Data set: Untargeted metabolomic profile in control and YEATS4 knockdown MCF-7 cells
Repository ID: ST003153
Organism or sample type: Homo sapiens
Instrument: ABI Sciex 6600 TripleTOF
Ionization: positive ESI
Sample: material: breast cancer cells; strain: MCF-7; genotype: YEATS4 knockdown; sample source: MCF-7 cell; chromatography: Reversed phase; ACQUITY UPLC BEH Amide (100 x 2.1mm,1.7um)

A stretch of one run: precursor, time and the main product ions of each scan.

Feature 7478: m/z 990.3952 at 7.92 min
Vs (> 60 %):
325.1257, 487.1903
S (25–60 %):
811.2969, 649.2480
M (5–25 %):
163.0645, 184.0809, 246.2830, 336.7166, 438.2869, 527.2045, 597.9261, 598.7064, 622.9213, 635.1874, 681.6012, 800.4493, 842.5226, 873.1207, 873.4156, 926.7589, 951.4011, 973.3698, 984.8296, 988.1003
W (≤ 5 %):
256.9404, 326.3889, 326.8282, 329.0959

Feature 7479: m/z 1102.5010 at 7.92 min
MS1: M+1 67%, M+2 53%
Vs (> 60 %):
1102.5142
W (≤ 5 %):
134.8498, 204.0877, 288.1255, 298.9361, 326.3609, 334.7827, 374.0463, 437.4047, 575.2917, 603.1541, 847.6458, 875.8096, 900.6465, 938.9276, 946.2713, 370.4319, 378.6976, 380.4609, 381.2810, 389.1780, 391.1156, 392.2031, 397.1841, 406.7980, 428.0555, 429.9330, 433.4194

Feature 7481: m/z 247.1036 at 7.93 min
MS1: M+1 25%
Vs (> 60 %):
136.0651
M (5–25 %):
148.0643
W (≤ 5 %):
84.0480

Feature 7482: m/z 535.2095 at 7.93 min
Vs (> 60 %):
277.1139
S (25–60 %):
148.0626, 535.2049, 406.1575
M (5–25 %):
343.1242, 259.0939, 84.0467, 130.0576, 214.0809, 241.0945, 327.1306, 388.1583, 102.0602, 184.0846, 196.0689, 231.1077, 260.0879, 297.1139, 325.1205, 328.1252, 373.1959, 389.1252, 443.0602, 454.1598, 472.1823, 474.4724, 491.0474, 517.1942

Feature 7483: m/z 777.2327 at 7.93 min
Vs (> 60 %):
759.2366, 70.0665, 184.0903, 201.1350, 274.1065, 339.0854, 552.1392, 579.2659, 613.6432, 679.1376, 716.5453, 736.5233, 737.6564
S (25–60 %):
283.3505, 284.9567, 289.2979, 293.1544, 296.1699, 304.9531, 313.1107, 313.3072, 314.1037, 315.1207, 321.1870, 322.0414, 325.4044, 326.8358, 326.9781

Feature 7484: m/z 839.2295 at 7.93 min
Vs (> 60 %):
72.0806
S (25–60 %):
463.0713, 547.7987, 554.2878, 614.2108, 676.0464, 709.0674, 716.7109, 734.4118, 756.1032, 777.8164
M (5–25 %):
312.8844, 313.9941, 315.2954, 322.8111, 335.0192, 350.3520, 367.2927, 372.7074, 373.2882, 378.8479, 380.6774, 385.2317, 670.9075, 675.7139, 676.3570, 676.7225, 677.6734

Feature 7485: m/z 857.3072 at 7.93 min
Vs (> 60 %):
857.2964
M (5–25 %):
184.0770, 190.0644, 344.1923, 406.1660, 745.3868, 747.2758, 804.9923, 805.4230, 832.4726, 839.3069, 840.2313
W (≤ 5 %):
484.2756, 487.1251, 493.2017, 497.2799, 499.1872, 500.4691, 502.1431, 503.3500, 506.2455, 507.9798, 509.2920, 511.6893, 513.9234, 515.9198, 519.2065, 520.9083

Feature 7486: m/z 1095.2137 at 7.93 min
Vs (> 60 %):
1095.2230
M (5–25 %):
966.1920, 668.1766, 1077.1686, 1092.2623, 1092.5922, 218.8240, 276.1345, 321.8951, 432.1504, 795.5977, 839.3679, 857.3128, 857.4980, 876.5331, 882.1968, 997.1770, 1044.0150, 1073.2285, 1091.8258
W (≤ 5 %):
246.8964, 316.3344, 330.0781, 336.1700, 364.9183, 541.3478, 547.5619, 547.8875

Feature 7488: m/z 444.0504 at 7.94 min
Vs (> 60 %):
152.0635
M (5–25 %):
264.1242, 408.1057, 64.0367, 70.0665, 97.0337, 135.0392, 145.1579, 152.9503, 170.9662, 173.1489, 184.0903, 200.1536, 248.0903, 270.1052, 278.8384, 282.9272, 304.9899, 307.0871, 346.0695, 366.9427, 367.0934, 388.0365, 393.0607, 401.3738, 407.6572, 436.2003
W (≤ 5 %):
58.0692

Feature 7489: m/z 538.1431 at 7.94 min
Vs (> 60 %):
136.0651
S (25–60 %):
231.0543, 283.0644, 437.1694, 439.9831, 508.0305, 84.0454, 282.0674, 295.1043, 438.1691, 439.1699
M (5–25 %):
104.1091, 152.0583, 177.0392, 281.0581, 288.0754, 296.1071, 336.0979, 381.1052, 409.1056, 410.0527, 417.0547, 465.2604, 492.1941, 505.1867, 509.0446, 148.0712, 159.0657

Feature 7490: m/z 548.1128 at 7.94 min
Vs (> 60 %):
136.0667, 428.0554, 330.0730, 432.0365, 437.1724, 530.0090
S (25–60 %):
184.0846, 334.0501, 394.9353, 450.0361
M (5–25 %):
68.9394, 86.0908, 130.0896, 137.0636, 197.7748, 200.9337, 209.9352, 211.1118, 216.9984, 231.0500, 266.0348, 274.8422, 288.0801, 294.1153, 306.0413, 314.9511, 335.0989, 357.0681

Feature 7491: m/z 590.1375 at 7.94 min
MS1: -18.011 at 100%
Vs (> 60 %):
461.0895, 530.0026, 180.0927, 432.0569
S (25–60 %):
70.0700, 86.0986, 136.0667, 152.0566, 153.0668, 184.0865, 210.2448, 217.9351, 239.2215, 250.1043, 256.8187, 272.0627, 312.8372, 355.7998, 375.4608, 400.3383, 423.8005, 450.0242, 453.7316, 467.8983, 480.6670, 491.5614, 491.9946, 526.5915

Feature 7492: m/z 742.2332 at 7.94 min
Vs (> 60 %):
742.2286, 613.1942
S (25–60 %):
484.1334
M (5–25 %):
538.1481, 667.2215, 724.2252, 355.0844, 244.0999, 346.8177, 409.0971, 589.8194, 698.4346
W (≤ 5 %):
70.0641, 177.0373, 184.0789, 219.9189, 225.7614, 231.0585, 249.1340, 256.1299, 269.1360, 345.9441, 365.9984, 393.7687, 395.1811, 403.1693, 451.1100, 453.2289

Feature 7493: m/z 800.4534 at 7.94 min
Vs (> 60 %):
742.2439, 276.1765
S (25–60 %):
70.0653, 184.0808, 476.3048, 477.3021, 484.1457, 575.3826, 613.1664, 639.8428, 647.4085, 680.8710, 716.9178, 738.4086, 740.3958, 794.7813
M (5–25 %):
186.0845, 230.0343, 308.1149, 336.1571, 337.2093, 354.1899, 355.0739, 380.0388, 468.6556, 472.1762, 473.2578, 585.9077

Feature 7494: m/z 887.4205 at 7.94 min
Vs (> 60 %):
70.0653, 106.0627, 184.0751, 292.1206, 562.2605, 613.1733, 676.4045, 683.3118, 792.3782, 825.2222, 878.4106, 878.8981
S (25–60 %):
170.8615, 178.7862, 201.0991, 252.0573, 274.8306, 276.1672, 301.1659, 308.1174, 308.7393, 420.2091, 429.1872, 491.2374, 615.0192, 617.8978, 635.1625, 676.7957

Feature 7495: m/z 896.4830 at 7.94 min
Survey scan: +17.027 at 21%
Vs (> 60 %):
896.4882
W (≤ 5 %):
893.7132, 86.0960, 184.0770, 227.0768, 292.1302, 387.1622, 420.1860, 628.3063, 739.6044, 832.8092, 842.1879, 887.2380, 750.2908, 758.6288, 762.3105, 774.6448, 778.8907, 783.4589, 786.7469, 787.3857, 792.3821, 792.8649, 797.6127, 805.0720, 809.7203, 810.8844, 814.4260

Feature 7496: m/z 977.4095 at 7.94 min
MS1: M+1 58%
Vs (> 60 %):
896.4798, 896.8207, 977.4075
M (5–25 %):
896.1390, 528.2149, 815.3688, 450.2001, 355.1480, 414.1867, 897.1532, 204.0916, 247.1151, 396.1735, 613.2012, 959.1934, 959.4067
W (≤ 5 %):
256.1187, 358.1923, 366.1516, 375.1478, 384.1760, 418.1374, 452.3407, 537.9948, 539.0972, 546.2341, 747.0914, 757.9941

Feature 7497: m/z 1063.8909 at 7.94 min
Vs (> 60 %):
1058.5508, 977.4119
S (25–60 %):
1058.2217, 345.1969, 184.0789, 528.2052, 959.4023, 1008.4990, 1052.2092, 1057.8696
M (5–25 %):
204.2061, 211.1791, 222.2697, 236.1319, 258.7343, 282.8800, 346.2081, 348.9409, 355.6805, 373.2176, 385.1351, 893.9568, 896.1895, 896.4966, 902.5621, 930.4802, 935.2318, 935.9884

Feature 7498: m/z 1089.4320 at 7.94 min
Vs (> 60 %):
1089.4448, 528.2213
S (25–60 %):
562.2272, 765.2974, 927.3790, 1058.5463, 1084.2280
M (5–25 %):
149.8688, 184.0808, 366.1543, 834.1359, 912.4561, 1058.2125, 1064.2832, 222.7645, 227.2462, 227.8143, 240.2094, 273.9436, 300.3055, 322.7075, 345.1812, 943.9293, 944.1927, 946.0721, 948.0876, 964.1749, 965.3753

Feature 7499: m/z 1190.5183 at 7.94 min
Vs (> 60 %):
1089.5515
S (25–60 %):
1089.2872, 1089.4355
M (5–25 %):
493.1361, 562.2205, 994.6978, 1089.8253, 169.1994, 169.9278, 184.0770, 184.7851, 218.1011, 227.0853, 337.9942, 350.9415, 361.6718, 484.1334, 491.8824, 561.8440, 573.7521, 613.1664, 630.8134, 632.8588, 739.6502, 751.5501, 860.8182, 871.8585, 904.6490

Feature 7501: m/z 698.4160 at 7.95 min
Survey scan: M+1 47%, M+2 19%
Vs (> 60 %):
504.3055
M (5–25 %):
310.1879, 407.2343, 195.1234
W (≤ 5 %):
48.9771, 57.9193, 100.0020, 124.8631, 126.0642, 199.8037, 206.8170, 283.3362, 295.1162, 309.8785, 310.0418, 316.0043, 323.2832, 343.1838, 369.1397, 384.8950, 416.7101, 420.8342, 444.0306, 483.4808, 498.1481, 530.2125, 580.9579, 601.3807

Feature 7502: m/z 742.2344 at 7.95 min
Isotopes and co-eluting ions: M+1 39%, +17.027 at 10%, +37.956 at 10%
Vs (> 60 %):
742.2319, 613.1973
S (25–60 %):
484.1268
M (5–25 %):
698.4379, 595.1863, 724.2398, 355.0921, 72.0829, 538.1412, 84.0467, 271.1500, 399.2141, 481.3170, 504.3087, 667.1811, 707.3466, 734.9370
W (≤ 5 %):
184.0826, 189.2243, 200.1137, 209.1599, 211.0299, 231.0627, 232.8456, 234.1986, 238.1010, 240.1047, 241.0660

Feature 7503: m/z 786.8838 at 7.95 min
Vs (> 60 %):
689.0986, 742.2128, 613.1833, 677.8339, 713.3621, 724.2209
S (25–60 %):
167.1344, 184.0845, 678.3353, 681.9858, 704.3558
M (5–25 %):
209.9859, 219.0942, 226.0929, 239.2670, 252.1464, 279.7377, 290.1469, 308.8947, 389.8267, 397.0381, 403.0364, 441.7799, 474.5547, 482.6869, 498.6752, 538.1412, 562.8001

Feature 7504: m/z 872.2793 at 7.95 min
Vs (> 60 %):
72.0817, 275.0448, 316.1617, 786.8884, 855.1821, 872.2854
S (25–60 %):
179.0606, 184.0769, 200.1216, 214.9308, 221.7628, 241.1336, 251.8184, 254.8763, 261.0496, 271.6987, 368.0901, 370.4045, 393.3057, 410.0211, 508.4642, 517.4784, 529.9957, 616.8464, 633.2686, 637.3882, 638.5597, 649.6556

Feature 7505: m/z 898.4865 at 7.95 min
Vs (> 60 %):
898.4875
M (5–25 %):
288.1515, 434.7659, 538.4738, 552.0365, 722.2896, 725.3068, 822.4745, 880.4230, 184.0750, 188.9286, 214.7537, 233.1738, 242.1582, 256.0848, 276.1763, 291.2204, 295.8772, 336.0822, 336.7472, 359.8910, 572.7087, 637.0477, 736.1719, 749.8784, 765.7790, 768.2739, 770.4100

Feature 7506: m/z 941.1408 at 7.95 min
Vs (> 60 %):
898.5001, 116.0768, 184.0845, 290.2283, 593.3226, 643.3238, 675.6915, 708.7302, 731.7401, 738.0797, 755.7549, 785.7652, 804.1227, 822.4423, 880.7692, 882.5051, 889.4826, 898.8414, 898.9846, 908.8252, 909.1642, 935.4805
S (25–60 %):
233.0086, 305.7486, 309.1195, 320.9828, 587.3096, 596.2668

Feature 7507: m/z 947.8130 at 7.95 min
Vs (> 60 %):
889.1599
S (25–60 %):
889.4868
M (5–25 %):
888.8205
W (≤ 5 %):
889.8306

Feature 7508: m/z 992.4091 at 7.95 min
Vs (> 60 %):
992.4201
M (5–25 %):
528.2178, 889.1557, 429.1927, 830.3568, 465.2115, 888.8373, 889.5036, 184.0807, 204.1075, 262.1088, 330.1852, 366.1594, 411.1659, 481.2862, 712.0414, 896.1594, 947.9874, 948.4851
W (≤ 5 %):
222.2507, 324.0695, 327.1532, 328.2192, 330.0804, 339.2845, 340.9407, 341.6754, 344.8468

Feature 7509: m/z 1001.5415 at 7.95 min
Vs (> 60 %):
997.5358, 429.1811, 888.8289, 889.1641, 992.4024, 997.0521, 997.3006, 1001.5302
S (25–60 %):
119.9946, 367.1497, 389.1444, 390.3235, 677.3108, 830.3284, 889.5036, 987.9359, 992.2829, 998.7124
M (5–25 %):
359.0464, 361.2520, 365.0281, 380.0522, 433.7438, 439.9622, 440.1921, 817.4804, 819.4143, 824.3781

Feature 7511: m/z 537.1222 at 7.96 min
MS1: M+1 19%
Vs (> 60 %):
136.0650
S (25–60 %):
437.1809, 428.0551, 508.0238, 293.1181
M (5–25 %):
282.0720, 410.0468, 464.1603, 102.0558, 137.0767, 184.1035, 231.0541, 252.1017, 254.0871, 281.0768, 284.1221, 306.0829, 330.0728, 415.0450, 419.1292, 429.0414, 491.1903, 517.1523, 154.0315, 156.0123, 159.0692, 176.9979, 180.0983

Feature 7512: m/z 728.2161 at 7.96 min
Vs (> 60 %):
728.2164
S (25–60 %):
599.1633, 428.0522, 437.1691, 566.2260, 653.1816
M (5–25 %):
70.0688, 86.0999, 136.0634, 177.0409, 206.0577, 484.1330, 508.0333, 531.9906, 578.2174, 710.2013, 126.0658, 160.1700, 184.0444, 199.0911, 207.1931, 231.0990, 238.1314, 247.8688, 265.0315, 281.0250, 285.7780, 292.1156

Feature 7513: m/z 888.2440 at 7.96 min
Vs (> 60 %):
886.0782, 888.2549
S (25–60 %):
882.8350, 387.1647, 826.1908, 839.7990, 316.1342, 807.4658
M (5–25 %):
86.1025, 288.1324, 428.0580, 486.2504, 551.3433, 697.1571, 707.3353, 710.2125, 728.1937, 783.7967, 798.8669, 831.6775, 840.1330, 865.2683, 873.4729, 873.8218, 884.2845, 885.7018, 245.0888, 247.1326

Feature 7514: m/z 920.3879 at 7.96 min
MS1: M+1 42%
Vs (> 60 %):
888.8331
M (5–25 %):
920.3899
W (≤ 5 %):
528.2178

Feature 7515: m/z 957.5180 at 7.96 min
Vs (> 60 %):
184.0826, 913.4194, 920.4113, 957.5222, 72.0865, 204.0935, 450.0448, 785.4186, 936.9941
S (25–60 %):
233.1180, 234.1663, 264.8622, 329.7664, 352.2009, 402.0129, 433.0299, 449.0793, 461.2190, 513.2383, 516.1429, 528.2210, 532.7559, 559.2749, 565.0060, 573.7215, 588.1614, 597.2212, 611.8617

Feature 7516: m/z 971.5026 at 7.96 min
Vs (> 60 %):
966.9997, 724.4100, 761.6660, 785.7888, 849.9993, 888.8456, 957.0395, 957.3960, 967.2663, 967.4936
S (25–60 %):
184.0788, 186.0748, 186.8770, 190.2173, 204.0895, 329.9732, 331.1332, 352.7259, 359.9337, 369.1667, 592.5321, 609.2780, 636.6505, 643.3416, 647.1221, 665.7552, 681.7069, 687.9849

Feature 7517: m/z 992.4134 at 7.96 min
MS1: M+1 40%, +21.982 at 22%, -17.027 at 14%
Vs (> 60 %):
992.4157
M (5–25 %):
528.2178, 465.1934, 971.4800, 971.7472, 429.1840, 447.1902, 714.7778, 830.3486, 974.1450, 974.3863
W (≤ 5 %):
204.0975, 211.1443, 226.1225, 350.1335, 358.0112, 366.1702, 370.1449, 376.4388, 411.1488, 480.9810, 488.2607, 520.7893, 561.4040, 568.1907, 580.2197, 582.9005, 589.8395

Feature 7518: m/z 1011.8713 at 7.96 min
Vs (> 60 %):
992.4113, 1011.8796
S (25–60 %):
992.5441, 350.0230, 465.1934
M (5–25 %):
208.2585, 214.7970, 219.1275, 228.1643, 241.9570, 260.9088, 279.1927, 297.9962, 314.0910, 319.7150, 344.3251, 368.1737, 389.3274, 391.7019, 404.8554, 438.1541, 440.1184, 477.3141, 487.0286, 505.3728, 528.2048, 611.7921, 628.8308

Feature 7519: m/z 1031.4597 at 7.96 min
Vs (> 60 %):
1031.4468
S (25–60 %):
428.0551, 1011.8662
M (5–25 %):
44.0476, 136.0666, 1025.2185, 154.1379, 229.2206, 230.2686, 269.2096, 272.2967, 280.1775, 291.2348, 293.9657, 313.1478, 419.1205, 526.0527, 540.7230, 589.8395, 609.2988, 613.2007, 650.3508, 662.6006, 663.1361, 667.3699, 670.7396, 674.3442, 690.7302

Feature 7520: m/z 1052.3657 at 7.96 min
Vs (> 60 %):
180.0945
S (25–60 %):
873.2652
M (5–25 %):
1031.4242, 204.0935, 273.7550, 428.0609, 1031.8440, 1039.4784
W (≤ 5 %):
180.8761, 184.0788, 201.0492, 238.8520, 249.9286, 253.7423, 291.8035, 334.8364, 336.2419, 337.1419, 404.7423, 421.9939, 503.2519, 529.2034, 568.1840, 572.1640, 590.5189, 692.4007, 693.2885, 828.1349

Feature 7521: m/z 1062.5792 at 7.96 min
Vs (> 60 %):
1062.5776
M (5–25 %):
1052.3680, 180.0926, 78.0878, 528.7217, 635.1620, 873.2320, 1045.8361, 1052.5322, 1052.8925, 1054.0282, 224.2414, 232.8949, 236.8038, 245.0668, 299.2639, 330.0268, 337.1652, 384.1619, 395.8432, 402.1454, 427.9999, 433.9692, 491.4240, 503.2267, 555.5123, 568.6330, 594.2541

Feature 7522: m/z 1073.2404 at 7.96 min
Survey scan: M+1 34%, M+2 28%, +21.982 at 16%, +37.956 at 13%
Vs (> 60 %):
1073.2462
M (5–25 %):
1062.8708, 1062.7106, 1062.5685, 1063.0083, 566.2260, 646.1929, 944.1791
W (≤ 5 %):
387.2062, 464.1633, 495.4479, 548.2951, 664.2150, 900.9493, 938.1732, 1055.2513, 1059.7347, 1062.4495, 1063.1550, 210.1978, 218.9985, 281.7723, 348.0276, 353.7957, 361.2307, 449.4159, 459.8135, 553.7119

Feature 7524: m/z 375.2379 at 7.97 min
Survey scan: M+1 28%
Vs (> 60 %):
375.2396, 100.0792
S (25–60 %):
228.1832, 117.1040
M (5–25 %):
60.0825, 169.1077, 246.1920, 58.0659, 127.0886, 151.1012, 152.0719, 187.1170
W (≤ 5 %):
82.0665, 84.0517, 85.0545, 97.9244, 99.8993, 104.0487, 116.0722, 124.0790, 129.1119, 130.0573, 139.0681, 140.0759, 145.1018, 164.0562, 168.8921, 179.0848

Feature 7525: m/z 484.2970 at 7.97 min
Vs (> 60 %):
484.2933
S (25–60 %):
355.0891
M (5–25 %):
209.0114, 231.0517, 130.0525, 177.0388, 375.2560, 206.0535, 211.0215, 235.0335, 351.2621, 409.1049
W (≤ 5 %):
72.0841, 76.0214, 84.0788, 98.0482, 100.0637, 114.9981, 117.1025, 131.0513, 145.0645, 169.1041, 176.0492, 179.0509, 189.9517, 198.0690, 199.0790, 257.0615

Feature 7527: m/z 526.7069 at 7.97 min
Vs (> 60 %):
180.0943
M (5–25 %):
231.0474
W (≤ 5 %):
120.0499

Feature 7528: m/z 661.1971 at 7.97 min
Vs (> 60 %):
180.0905
S (25–60 %):
70.0652, 120.0838, 508.2798, 276.1340, 86.0959, 449.1949, 508.7679, 509.2910
M (5–25 %):
169.1424, 181.1028, 200.1453, 206.0736, 227.1060, 231.0581, 340.1441, 427.2031, 515.2934, 548.2681, 557.1957, 199.1207, 205.0923, 224.0749, 228.1365, 235.0960, 238.8864, 241.1006, 242.1273

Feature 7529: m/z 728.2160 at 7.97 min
Vs (> 60 %):
204.0953, 508.2672, 508.7805, 599.1797, 653.2060, 675.1173
S (25–60 %):
133.8477, 134.8479, 160.1289, 173.1301, 184.9128, 190.1842, 265.1685, 304.7759, 312.1559, 316.7038, 324.1703, 339.2013, 352.8707, 353.2298, 355.0865, 356.1465, 390.9897, 393.3163, 399.8991, 404.0015, 404.2557, 416.1991

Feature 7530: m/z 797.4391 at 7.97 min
Vs (> 60 %):
184.0766
S (25–60 %):
545.7668
M (5–25 %):
70.0675, 86.0985, 546.2528, 74.0638, 142.1041, 185.0848, 373.2359, 527.7296, 528.7567, 576.0290, 613.3845, 647.4037, 720.3411, 728.2232, 728.3976, 744.8791, 748.9465, 760.7889, 199.0711, 201.9906, 216.8262, 232.7317, 240.1327, 257.1268, 262.1131, 441.7617

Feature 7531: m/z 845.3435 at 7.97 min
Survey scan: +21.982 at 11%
Vs (> 60 %):
180.0943

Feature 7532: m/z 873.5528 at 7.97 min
Vs (> 60 %):
873.5508
M (5–25 %):
180.0962, 798.2504, 845.2194
W (≤ 5 %):
322.1139, 614.2062, 661.1862, 845.3460, 855.1975, 856.5214, 184.0881, 186.0938, 231.0474, 270.1024, 274.9209, 335.9684, 337.1312, 352.7361, 366.4199, 387.3772, 398.1641, 412.1521, 418.2085, 448.1649, 458.3075, 613.1931, 616.1512, 620.5511

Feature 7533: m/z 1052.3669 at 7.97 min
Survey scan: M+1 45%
Vs (> 60 %):
180.0943, 1052.3669
S (25–60 %):
873.2850, 873.5633
M (5–25 %):
873.8042, 184.0766, 874.1532
W (≤ 5 %):
292.0817, 300.3488, 337.0745, 341.3297, 373.1898, 383.9797, 422.2851, 454.4226, 458.3105, 484.1325, 495.3661, 512.4517, 526.4099, 536.0040, 536.3652, 541.2585, 554.2173, 565.4398, 594.1335, 610.0651, 644.2109

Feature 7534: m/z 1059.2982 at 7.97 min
Vs (> 60 %):
1059.2943
S (25–60 %):
873.2684, 1052.3851
M (5–25 %):
180.0943, 404.8352, 614.5197, 1052.5310, 1052.7089, 181.0045, 183.8479, 215.2109, 229.9038, 253.7778, 277.9093, 329.1437, 358.0321, 395.1943, 488.7384, 556.2705, 559.4604, 588.2936, 652.0069, 726.4191, 727.5294, 746.3796, 785.7604, 813.4462, 829.3194
